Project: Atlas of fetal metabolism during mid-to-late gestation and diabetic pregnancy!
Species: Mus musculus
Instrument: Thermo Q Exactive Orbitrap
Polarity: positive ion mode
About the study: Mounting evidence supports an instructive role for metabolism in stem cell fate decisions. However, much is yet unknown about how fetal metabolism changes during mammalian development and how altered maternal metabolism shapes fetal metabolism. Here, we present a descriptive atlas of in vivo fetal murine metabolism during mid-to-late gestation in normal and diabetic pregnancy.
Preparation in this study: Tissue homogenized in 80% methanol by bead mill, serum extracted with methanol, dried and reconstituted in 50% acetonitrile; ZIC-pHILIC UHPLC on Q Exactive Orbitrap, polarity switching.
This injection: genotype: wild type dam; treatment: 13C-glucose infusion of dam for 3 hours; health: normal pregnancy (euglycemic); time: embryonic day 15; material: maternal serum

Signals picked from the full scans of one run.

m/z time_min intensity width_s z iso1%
291.129 9.40 7.0e4 16 - -
205.118 9.40 6.2e4 16 - -
799.604 9.40 4.3e4 22 - -
257.152 9.40 4.1e4 25 - -
533.001 9.40 3.3e4 13 - -
342.187 9.40 3.2e4 13 - -
166.143 9.40 2.9e4 22 - -
770.908 9.40 2.4e4 13 - -
435.024 9.45 8.0e4 19 - -
142.948 9.45 7.9e4 29 - -
337.048 9.45 7.0e4 16 - -
315.156 9.45 5.6e4 25 - -
215.094 9.45 3.0e4 29 - -
205.085 9.45 3.0e4 70 - -
151.111 9.45 2.4e4 19 - -
630.977 9.45 2.4e4 13 - -
434.990 9.51 9.9e4 29 - -
104.119 9.51 6.2e4 28 - -
212.084 9.56 7.6e4 32 - -
104.096 9.56 6.2e4 13 - -
265.111 9.61 1.6e5 31 - -
315.228 9.61 7.1e4 12 - -
212.130 9.61 7.0e4 31 - -
114.054 9.61 5.8e4 28 - -
354.039 9.66 2.8e5 25 - -
607.152 9.66 1.8e5 19 - -
755.988 9.66 1.3e5 22 - -
915.226 9.66 1.1e5 25 - -
114.055 9.71 1.4e5 22 - -
88.036 9.71 6.4e4 25 - -
219.174 9.71 5.6e4 123 - -
623.132 9.76 2.6e5 25 - -
146.043 9.76 1.8e5 25 - -
629.104 9.76 1.6e5 19 - -
73.524 9.76 1.4e5 25 - -
777.396 9.76 1.3e5 25 - -
736.643 9.76 1.2e5 16 - -
102.051 9.76 1.1e5 22 - -
86.059 9.76 7.9e4 32 - -
901.236 9.76 6.7e4 41 - -
70.065 9.76 6.1e4 22 - -
132.061 9.82 2.5e5 19 - -
429.978 9.82 2.4e5 32 - -
276.155 9.82 1.7e5 19 - -
304.160 9.82 1.6e5 19 - -
73.399 9.82 6.4e4 19 - -
315.060 9.87 2.3e5 26 - -
346.009 9.87 1.7e5 31 - -
86.059 9.87 1.1e5 22 - -
132.057 9.87 8.1e4 25 - -
160.052 9.87 7.1e4 22 - -
101.046 9.87 5.0e4 22 - -
294.166 9.92 1.4e5 19 - -
877.274 9.98 1.3e5 31 - -
212.084 9.98 7.9e4 26 - -
213.093 9.98 5.5e4 23 - -
371.074 10.03 1.3e5 48 - -
314.931 10.09 1.1e5 19 - -
78.769 10.14 3.0e4 19 - -
607.169 10.19 2.2e5 22 1 28
629.150 10.19 1.1e5 16 - -
100.112 10.19 1.1e5 42 - -
337.060 10.19 6.9e4 13 - -
526.166 10.19 6.3e4 23 - -
613.156 10.19 5.8e4 16 - -
293.970 10.19 5.8e4 26 - -
147.076 10.19 4.5e4 62 - -
330.168 10.19 4.4e4 35 - -
212.178 10.19 4.2e4 23 - -
212.015 10.19 3.8e4 29 - -
629.102 10.19 3.3e4 19 - -
256.164 10.25 6.8e4 65 - -
315.156 10.25 5.7e4 13 - -
194.065 10.25 4.9e4 23 - -
177.039 10.25 3.3e4 26 - -
152.128 10.25 1.9e4 39 - -
228.195 10.25 1.9e4 88 - -
292.958 10.30 2.0e5 29 - -
367.133 10.30 1.2e5 20 - -
727.116 10.30 6.4e4 16 - -
294.159 10.30 4.6e4 16 - -
212.130 10.30 3.8e4 16 - -
370.096 10.30 3.5e4 16 - -
721.100 10.30 3.4e4 10 - -
820.037 10.30 2.9e4 16 - -
212.086 10.30 2.7e4 33 - -
173.092 10.30 2.5e4 49 - -
228.232 10.30 1.9e4 43 - -
616.174 10.35 2.5e4 52 - -
135.066 10.35 2.0e4 42 - -
432.049 10.35 1.8e4 19 - -
217.179 10.35 1.5e4 22 - -
133.027 10.41 2.3e5 22 - -
523.084 10.41 7.4e4 13 - -
429.010 10.41 5.1e4 19 - -
625.912 10.41 3.1e4 13 - -
449.075 10.41 2.6e4 13 - -
250.016 10.41 2.2e4 16 - -
160.096 10.41 1.8e4 358 - -
554.977 10.41 1.8e4 13 - -
371.019 10.46 8.8e4 32 - -
435.027 10.46 8.0e4 16 - -
367.969 10.46 5.2e4 19 - -
363.014 10.46 4.2e4 16 - -
228.122 10.46 2.3e4 139 - -
597.956 10.46 2.2e4 16 - -
179.009 10.46 2.0e4 16 - -
306.025 10.46 1.6e4 16 - -
257.149 10.46 1.4e4 60 - -
369.023 10.46 1.2e4 16 - -
279.100 10.46 1.1e4 113 - -
252.976 10.52 2.1e5 19 - -
137.983 10.52 1.9e5 22 - -
142.938 10.52 1.0e5 19 - -
257.931 10.52 7.8e4 19 - -
235.950 10.52 4.3e4 19 - -
192.050 10.52 3.2e4 20 - -
388.045 10.52 3.1e4 26 - -
240.905 10.52 2.7e4 16 - -
183.965 10.52 2.1e4 13 - -
372.925 10.52 2.0e4 16 - -
254.972 10.52 1.8e4 16 - -
205.129 10.52 1.7e4 20 - -
268.950 10.52 1.5e4 16 - -
278.861 10.52 1.5e4 13 - -
273.906 10.52 1.5e4 13 - -
310.981 10.52 1.2e4 16 - -
120.956 10.52 1.1e4 13 - -
248.169 10.52 1.0e4 82 - -
164.128 10.52 9.8e3 30 - -
370.023 10.52 9.6e3 13 - -
90.092 10.52 9.4e3 78 - -
393.001 10.52 8.9e3 13 - -
401.246 10.52 8.1e3 86 - -
176.961 10.57 7.7e4 26 - -
198.943 10.57 3.6e4 23 - -
158.912 10.57 3.1e4 20 - -
153.957 10.57 3.0e4 19 - -
262.887 10.57 2.9e4 16 - -
354.025 10.57 1.5e4 20 - -
673.227 10.57 1.3e4 26 - -
193.988 10.62 4.0e4 26 - -
449.958 10.62 3.9e4 13 - -
445.001 10.62 3.7e4 13 1 31
330.008 10.62 2.8e4 13 - -
186.106 10.62 1.1e4 30 - -
226.107 10.62 8.1e3 30 - -
217.987 10.62 7.2e3 13 - -
148.079 10.62 6.1e3 51 - -
147.028 10.67 2.6e5 17 1 16
213.070 10.67 2.5e5 13 1 17
268.065 10.67 1.3e5 17 1 28
175.023 10.67 1.1e5 17 1 21
194.037 10.67 1.1e5 17 - -
334.964 10.67 1.0e5 20 1 25
139.002 10.67 7.8e4 17 - -
308.090 10.67 7.7e4 46 - -
266.965 10.67 6.1e4 26 1 16
129.018 10.67 6.1e4 17 - -
195.041 10.67 4.4e4 17 - -
120.065 10.67 4.2e4 83 - -
175.144 10.67 4.0e4 23 - -
314.053 10.67 3.8e4 17 - -
76.040 10.67 3.8e4 98 - -
157.013 10.67 3.5e4 13 - -
215.050 10.67 3.3e4 23 - -
215.100 10.67 3.1e4 17 - -
283.992 10.67 3.0e4 26 - -
214.979 10.67 2.9e4 10 - -
296.096 10.67 2.8e4 13 - -
238.091 10.67 2.4e4 17 - -
350.938 10.67 2.2e4 17 - -
136.042 10.67 2.1e4 70 - -
269.976 10.67 2.0e4 23 - -
140.006 10.67 2.0e4 13 - -
288.948 10.67 2.0e4 20 - -
196.044 10.67 1.9e4 13 - -
394.000 10.67 1.8e4 20 - -
392.010 10.67 1.7e4 17 - -
111.008 10.67 1.5e4 13 - -
398.954 10.67 1.4e4 30 - -
215.024 10.67 1.3e4 20 - -
224.076 10.67 1.2e4 13 - -
287.002 10.67 1.0e4 20 - -
212.148 10.67 8.8e3 86 - -
212.081 10.67 8.6e3 58 - -
254.938 10.67 8.0e3 30 - -
202.143 10.67 6.1e3 73 - -
407.041 10.73 2.7e5 17 - -
218.026 10.73 2.0e5 20 1 19
408.045 10.73 1.3e5 17 - -
409.048 10.73 8.1e4 17 - -
172.116 10.73 5.6e4 135 - -
256.042 10.73 4.0e4 20 1 28
410.051 10.73 4.0e4 17 1 42
526.989 10.73 3.6e4 17 1 47
180.086 10.73 3.5e4 111 - -
409.018 10.73 2.0e4 17 - -
233.999 10.73 1.8e4 17 - -
314.033 10.73 1.6e4 20 - -
426.102 10.73 1.5e4 20 - -
528.997 10.73 1.3e4 17 - -
292.992 10.73 1.2e4 20 - -
288.037 10.73 1.1e4 17 - -
351.012 10.73 9.7e3 17 - -
212.137 10.73 7.3e3 20 - -
251.069 10.73 7.1e3 40 - -
171.088 10.73 6.4e3 55 - -
235.002 10.73 6.2e3 27 - -
509.170 10.79 3.1e4 23 - -
431.030 10.79 2.7e4 27 - -
214.930 10.79 2.7e4 20 - -
432.033 10.79 1.5e4 17 - -
210.096 10.79 1.4e4 17 - -
311.087 10.79 1.1e4 17 - -
176.092 10.79 9.5e3 82 - -
548.971 10.79 8.8e3 20 - -
166.086 10.79 8.1e3 86 - -
221.149 10.79 6.5e3 17 - -
429.023 10.84 8.5e4 27 - -
253.045 10.84 4.9e4 24 - -
430.027 10.84 4.4e4 23 - -
136.107 10.84 3.7e4 13 - -
213.120 10.84 2.8e4 24 - -
214.983 10.84 2.5e4 23 - -
116.037 10.84 1.9e4 17 - -
445.071 10.84 1.8e4 17 - -
133.117 10.84 1.7e4 17 - -
467.052 10.84 1.4e4 13 - -
191.110 10.84 9.4e3 24 - -
531.153 10.84 9.0e3 13 - -
269.019 10.84 8.7e3 20 - -
116.074 10.84 7.2e3 20 - -
146.117 10.84 5.9e3 59 - -
344.183 10.90 6.9e4 27 1 17
347.105 10.90 6.0e4 24 1 35
177.086 10.90 3.7e4 27 - -
265.186 10.90 2.1e4 20 - -
70.066 10.90 2.1e4 24 - -
363.153 10.90 2.1e4 20 - -
171.053 10.90 1.4e4 41 - -
561.113 10.90 1.2e4 20 - -
357.248 10.90 1.0e4 30 - -
119.081 10.90 8.3e3 24 - -
425.186 10.90 8.2e3 20 - -
215.047 10.90 6.9e3 38 - -
135.080 10.90 5.1e3 52 - -
133.114 10.96 6.0e4 17 - -
133.137 10.96 5.5e4 17 - -
134.094 10.96 4.5e4 27 - -
163.107 10.96 4.5e4 34 - -
133.102 10.96 3.8e4 27 - -
133.101 10.96 2.6e4 24 - -
133.090 10.96 1.4e4 24 - -
116.084 10.96 1.3e4 27 - -
116.104 10.96 1.3e4 20 - -
116.075 10.96 1.0e4 17 - -
385.134 10.96 8.0e3 14 - -
211.074 10.96 6.4e3 31 - -
155.079 11.01 1.9e5 31 1 8
253.055 11.01 1.0e4 27 - -
369.086 11.01 9.9e3 21 - -
133.088 11.01 9.4e3 27 - -
467.064 11.01 6.4e3 14 - -
138.054 11.01 4.7e3 49 - -
288.195 11.01 4.6e3 49 - -
91.054 11.01 4.3e3 49 - -
133.080 11.07 7.1e4 30 - -
133.112 11.07 3.0e4 31 - -
133.055 11.07 2.6e4 48 - -
177.061 11.07 2.5e4 42 - -
275.027 11.07 6.9e3 17 - -
167.106 11.07 4.7e3 56 - -
451.005 11.13 8.3e3 35 - -
275.037 11.13 7.6e3 35 - -
164.920 11.13 6.5e3 42 - -
412.951 11.13 5.6e3 28 - -
217.053 11.13 5.3e3 35 - -
253.179 11.13 5.0e3 39 - -
126.055 11.13 3.9e3 46 - -
240.170 11.13 3.5e3 39 - -
189.134 11.18 1.3e5 31 1 8
252.971 11.18 2.6e4 48 1 28
281.077 11.18 1.2e4 17 - -
218.149 11.18 9.7e3 31 - -
196.080 11.18 4.4e3 31 - -
281.266 11.18 4.1e3 39 - -
185.153 11.18 4.0e3 39 - -
118.072 11.18 3.5e3 35 - -
145.049 11.18 3.4e3 39 - -
236.997 11.24 1.5e5 59 1 23
375.136 11.24 3.9e4 24 1 32
334.974 11.24 1.6e4 39 - -
397.118 11.24 8.9e3 17 - -
448.084 11.24 8.9e3 45 - -
404.173 11.24 7.5e3 35 - -
289.149 11.24 5.4e3 17 - -
332.184 11.24 4.5e3 42 - -
177.148 11.24 4.5e3 49 - -
181.089 11.24 4.5e3 38 - -
331.001 11.24 3.6e3 35 - -
117.070 11.24 3.4e3 35 - -
183.110 11.30 1.4e5 28 1 7
372.215 11.30 3.6e4 24 1 16
281.086 11.30 3.0e4 28 - -
196.117 11.30 2.5e4 39 - -
162.125 11.30 2.4e4 24 - -
144.101 11.30 2.4e4 35 - -
258.979 11.30 2.3e4 46 1 25
205.118 11.30 1.1e4 35 - -
199.084 11.30 9.0e3 25 - -
240.007 11.30 8.0e3 52 - -
410.030 11.30 7.7e3 42 - -
330.072 11.30 6.6e3 72 - -
359.063 11.30 6.6e3 21 - -
139.122 11.30 6.3e3 53 - -
212.052 11.30 6.0e3 38 - -
173.136 11.30 5.5e3 49 - -
274.953 11.30 5.2e3 32 - -
117.139 11.30 4.7e3 42 - -
151.086 11.30 4.6e3 52 - -
157.170 11.30 4.2e3 42 - -
137.025 11.30 3.4e3 28 - -
205.092 11.36 3.6e4 31 - -
161.135 11.36 2.1e4 21 - -
303.068 11.36 1.1e4 25 - -
356.955 11.36 9.0e3 39 - -
116.107 11.36 6.9e3 32 - -
183.101 11.36 5.9e3 49 - -
221.066 11.36 4.2e3 18 - -
129.091 11.36 3.3e3 32 - -
177.102 11.42 1.1e5 46 1 11
161.181 11.42 2.9e4 31 - -
161.073 11.42 2.6e4 21 - -
161.148 11.42 2.2e4 24 - -
337.060 11.42 6.1e3 46 - -
245.084 11.42 5.9e3 18 - -
154.086 11.42 4.0e3 32 - -
160.075 11.47 9.8e4 52 1 13
250.037 11.47 3.4e4 28 1 17
261.120 11.47 1.3e4 60 - -
272.019 11.47 8.4e3 25 - -
202.068 11.47 6.3e3 32 - -
171.171 11.47 6.0e3 49 - -
189.148 11.47 4.9e3 21 - -
226.097 11.47 4.5e3 28 - -
123.117 11.47 4.0e3 21 - -
193.094 11.54 3.1e4 49 - -
240.924 11.54 1.2e4 28 - -
354.034 11.54 9.8e3 32 - -
300.891 11.54 7.4e3 32 - -
186.911 11.54 6.2e3 22 - -
212.108 11.54 5.5e3 28 - -
250.993 11.54 4.2e3 28 - -
198.148 11.54 3.7e3 32 - -
142.948 11.60 1.2e5 39 - -
164.930 11.60 4.2e4 35 - -
220.925 11.60 3.1e4 32 - -
144.927 11.60 2.5e4 32 - -
158.922 11.60 1.6e4 39 - -
400.886 11.60 1.3e4 25 - -
262.906 11.60 1.0e4 28 - -
180.903 11.60 8.3e3 35 - -
242.906 11.60 7.7e3 22 - -
402.874 11.60 7.5e3 22 - -
375.937 11.60 7.3e3 42 - -
324.898 11.60 6.8e3 21 - -
244.932 11.60 6.4e3 21 - -
212.032 11.60 6.1e3 28 - -
184.919 11.60 5.0e3 22 - -
295.972 11.60 5.0e3 18 - -
273.959 11.60 4.9e3 25 - -
246.921 11.60 4.7e3 14 - -
276.920 11.60 4.2e3 25 - -
351.936 11.60 4.1e3 18 - -
236.898 11.60 4.1e3 25 - -
224.127 11.60 3.8e3 46 - -
215.076 11.60 3.4e3 18 - -
128.953 11.65 4.5e4 35 - -
284.196 11.65 3.6e4 48 1 16
256.058 11.65 1.6e4 35 - -
168.945 11.65 1.6e4 28 - -
297.960 11.65 1.1e4 35 - -
396.915 11.65 1.1e4 28 - -
313.982 11.65 1.0e4 38 - -
322.909 11.65 9.9e3 25 - -
197.016 11.65 9.2e3 46 - -
380.893 11.65 8.8e3 38 - -
302.916 11.65 8.0e3 28 - -
209.068 11.65 6.4e3 35 - -
166.974 11.65 6.1e3 28 - -
320.926 11.65 5.2e3 18 - -
78.956 11.65 4.4e3 35 - -
434.037 11.65 4.0e3 21 - -
391.959 11.72 1.1e4 46 - -
428.274 11.72 9.2e3 38 - -
318.937 11.72 8.5e3 28 - -
198.000 11.72 6.4e3 38 - -
154.049 11.72 6.2e3 14 - -
231.068 11.77 3.2e4 21 - -
